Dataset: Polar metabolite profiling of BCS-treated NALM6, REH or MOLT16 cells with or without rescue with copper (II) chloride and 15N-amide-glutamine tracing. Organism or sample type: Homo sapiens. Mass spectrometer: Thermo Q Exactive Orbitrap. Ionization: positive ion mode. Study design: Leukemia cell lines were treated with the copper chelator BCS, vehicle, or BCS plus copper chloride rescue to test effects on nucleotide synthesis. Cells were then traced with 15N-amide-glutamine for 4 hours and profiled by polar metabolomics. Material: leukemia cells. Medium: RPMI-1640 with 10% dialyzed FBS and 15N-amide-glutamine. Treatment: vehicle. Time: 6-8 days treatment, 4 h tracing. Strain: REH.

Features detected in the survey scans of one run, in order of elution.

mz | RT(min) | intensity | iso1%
348.091 | 11.20 | 1.8e5 | -
422.092 | 11.20 | 1.6e5 | -
219.057 | 11.20 | 1.1e5 | -
311.053 | 11.20 | 9.4e4 | -
589.043 | 11.20 | 8.9e4 | -
396.093 | 11.20 | 8.7e4 | -
155.034 | 11.20 | 8.1e4 | -
227.223 | 11.20 | 7.4e4 | -
124.039 | 11.20 | 7.2e4 | -
233.015 | 11.20 | 6.8e4 | -
318.044 | 11.22 | 1.5e5 | -
288.195 | 11.22 | 9.2e4 | -
176.038 | 11.25 | 2.8e5 | -
234.041 | 11.25 | 1.5e5 | -
274.014 | 11.25 | 1.0e5 | -
139.059 | 11.25 | 9.1e4 | -
132.102 | 11.25 | 6.9e4 | -
246.985 | 11.27 | 5.7e5 | -
303.046 | 11.27 | 4.2e5 | -
350.062 | 11.27 | 1.8e5 | -
287.039 | 11.27 | 1.1e5 | -
367.085 | 11.27 | 9.1e4 | -
128.107 | 11.27 | 7.0e4 | -
182.045 | 11.27 | 6.7e4 | -
442.062 | 11.29 | 6.4e5 | -
280.065 | 11.29 | 3.1e5 | -
261.036 | 11.29 | 1.7e5 | -
438.123 | 11.29 | 1.6e5 | -
441.065 | 11.29 | 1.5e5 | -
317.048 | 11.29 | 9.5e4 | -
127.050 | 11.29 | 7.0e4 | -
251.087 | 11.32 | 4.2e5 | -
316.065 | 11.32 | 1.8e5 | -
363.066 | 11.32 | 1.4e5 | -
317.060 | 11.32 | 1.3e5 | -
381.081 | 11.32 | 7.5e4 | -
185.092 | 11.34 | 7.1e5 | -
249.108 | 11.34 | 5.9e5 | -
134.045 | 11.34 | 5.0e5 | -
178.048 | 11.34 | 4.2e5 | -
243.026 | 11.34 | 3.6e5 | -
382.077 | 11.34 | 3.0e5 | -
335.071 | 11.34 | 2.9e5 | -
213.087 | 11.34 | 2.8e5 | -
359.069 | 11.34 | 2.1e5 | -
292.113 | 11.34 | 1.6e5 | -
338.118 | 11.34 | 1.1e5 | -
232.042 | 11.34 | 1.0e5 | -
167.045 | 11.34 | 9.5e4 | -
446.092 | 11.34 | 9.1e4 | -
259.092 | 11.34 | 9.1e4 | -
744.081 | 11.34 | 8.5e4 | -
260.052 | 11.34 | 8.5e4 | -
447.018 | 11.37 | 3.2e5 | -
200.030 | 11.37 | 2.7e5 | -
462.992 | 11.37 | 2.0e5 | -
211.036 | 11.37 | 1.7e5 | -
319.112 | 11.37 | 1.3e5 | -
199.035 | 11.37 | 1.1e5 | -
113.071 | 11.37 | 1.0e5 | -
163.072 | 11.37 | 1.0e5 | -
128.144 | 11.37 | 9.9e4 | -
315.081 | 11.37 | 8.9e4 | -
251.068 | 11.37 | 8.5e4 | -
164.103 | 11.39 | 4.7e5 | -
229.045 | 11.39 | 4.5e5 | -
222.097 | 11.39 | 2.2e5 | -
308.060 | 11.39 | 2.1e5 | -
320.107 | 11.39 | 1.4e5 | -
362.118 | 11.39 | 1.4e5 | -
415.097 | 11.39 | 1.3e5 | -
181.025 | 11.39 | 1.3e5 | -
172.061 | 11.39 | 1.1e5 | -
217.082 | 11.39 | 1.1e5 | -
375.113 | 11.42 | 5.2e5 | 12
391.043 | 11.42 | 5.1e5 | 16
269.037 | 11.42 | 2.2e5 | -
395.998 | 11.42 | 1.5e5 | -
446.034 | 11.42 | 1.2e5 | -
375.052 | 11.42 | 8.0e4 | -
338.341 | 11.42 | 7.0e4 | -
365.068 | 11.44 | 4.1e5 | -
307.065 | 11.44 | 2.0e5 | -
330.042 | 11.44 | 9.8e4 | -
205.082 | 11.44 | 9.8e4 | -
469.000 | 11.44 | 8.7e4 | -
360.112 | 11.47 | 3.1e5 | -
181.061 | 11.47 | 6.9e4 | -
242.641 | 11.49 | 7.2e5 | 23
287.086 | 11.49 | 1.5e5 | -
262.055 | 11.49 | 1.4e5 | -
363.150 | 11.49 | 1.4e5 | -
143.040 | 11.49 | 9.9e4 | -
243.049 | 11.49 | 8.2e4 | -
388.086 | 11.49 | 8.1e4 | -
350.154 | 11.52 | 5.9e5 | 14
343.052 | 11.52 | 4.8e5 | -
329.045 | 11.52 | 2.1e5 | -
631.168 | 11.52 | 1.7e5 | -
209.049 | 11.52 | 1.6e5 | -
470.113 | 11.52 | 1.4e5 | -
452.150 | 11.52 | 1.3e5 | -
381.042 | 11.52 | 1.1e5 | -
484.276 | 11.52 | 1.0e5 | -
475.068 | 11.52 | 1.0e5 | -
202.035 | 11.52 | 9.3e4 | -
495.110 | 11.52 | 7.6e4 | -
187.001 | 11.54 | 1.4e5 | -
441.079 | 11.54 | 1.3e5 | -
290.145 | 11.54 | 9.1e4 | -
261.021 | 11.54 | 7.0e4 | -
461.358 | 11.57 | 1.2e5 | -
102.128 | 11.57 | 1.0e5 | -
268.966 | 11.57 | 7.9e4 | -
518.076 | 11.57 | 7.6e4 | -
406.018 | 11.57 | 7.1e4 | -
246.001 | 11.59 | 8.3e5 | -
181.009 | 11.59 | 6.5e5 | -
207.061 | 11.59 | 5.4e5 | -
252.993 | 11.59 | 5.3e5 | -
334.076 | 11.59 | 5.2e5 | 13
645.129 | 11.59 | 3.8e5 | 28
271.053 | 11.59 | 2.0e5 | -
398.108 | 11.59 | 1.1e5 | -
196.983 | 11.59 | 9.5e4 | -
301.052 | 11.59 | 9.2e4 | -
512.047 | 11.59 | 8.6e4 | -
303.031 | 11.59 | 7.8e4 | -
208.982 | 11.59 | 7.0e4 | -
461.015 | 11.59 | 6.9e4 | -
330.028 | 11.62 | 2.5e5 | -
482.997 | 11.62 | 1.7e5 | -
468.017 | 11.62 | 8.0e4 | -
507.091 | 11.62 | 7.2e4 | -
425.083 | 11.64 | 2.0e5 | -
361.086 | 11.64 | 1.6e5 | -
290.097 | 11.64 | 9.9e4 | -
412.961 | 11.64 | 6.7e4 | -
334.984 | 11.67 | 1.5e5 | -
236.124 | 11.67 | 1.2e5 | -
327.102 | 11.67 | 1.1e5 | -
340.079 | 11.69 | 2.4e5 | -
261.036 | 11.69 | 1.5e5 | -
395.109 | 11.69 | 1.2e5 | -
424.087 | 11.69 | 7.0e4 | -
175.144 | 11.69 | 6.7e4 | -
189.051 | 11.72 | 7.1e5 | -
469.129 | 11.72 | 2.4e5 | -
519.103 | 11.72 | 1.1e5 | -
410.091 | 11.72 | 9.8e4 | -
275.050 | 11.72 | 9.6e4 | -
232.064 | 11.72 | 9.3e4 | -
146.165 | 11.72 | 7.9e4 | -
405.074 | 11.72 | 7.5e4 | -
284.294 | 11.72 | 6.9e4 | -
377.081 | 11.74 | 6.4e5 | 15
296.097 | 11.74 | 3.0e5 | -
226.075 | 11.74 | 2.5e5 | -
474.085 | 11.74 | 1.5e5 | -
333.042 | 11.74 | 1.2e5 | -
274.066 | 11.74 | 1.1e5 | -
346.087 | 11.74 | 1.1e5 | -
485.012 | 11.74 | 1.0e5 | -
437.104 | 11.74 | 6.9e4 | -
113.023 | 11.74 | 6.9e4 | -
258.109 | 11.76 | 8.4e5 | -
249.108 | 11.76 | 7.7e5 | -
247.092 | 11.76 | 5.5e5 | -
231.097 | 11.76 | 5.4e5 | -
319.076 | 11.76 | 4.6e5 | 12
336.092 | 11.76 | 2.2e5 | -
410.072 | 11.76 | 1.8e5 | -
217.082 | 11.76 | 1.3e5 | -
742.003 | 11.76 | 1.3e5 | -
295.112 | 11.76 | 1.2e5 | -
434.092 | 11.76 | 1.0e5 | -
186.077 | 11.76 | 9.0e4 | -
143.082 | 11.76 | 8.2e4 | -
369.053 | 11.76 | 8.0e4 | -
424.030 | 11.76 | 7.0e4 | -
174.998 | 11.79 | 4.3e5 | -
211.019 | 11.79 | 2.8e5 | -
445.039 | 11.79 | 1.8e5 | -
444.078 | 11.79 | 1.7e5 | -
386.080 | 11.79 | 1.4e5 | -
268.066 | 11.79 | 1.4e5 | -
740.010 | 11.79 | 1.3e5 | -
537.040 | 11.79 | 1.3e5 | -
449.034 | 11.79 | 1.2e5 | -
448.050 | 11.79 | 1.1e5 | -
302.097 | 11.79 | 1.1e5 | -
291.032 | 11.79 | 8.9e4 | -
414.977 | 11.79 | 8.0e4 | -
358.981 | 11.79 | 7.9e4 | -
407.091 | 11.79 | 7.7e4 | -
147.029 | 11.81 | 6.9e5 | -
233.027 | 11.81 | 4.9e5 | -
319.065 | 11.81 | 2.7e5 | -
598.000 | 11.81 | 2.6e5 | 28
336.999 | 11.81 | 2.5e5 | -
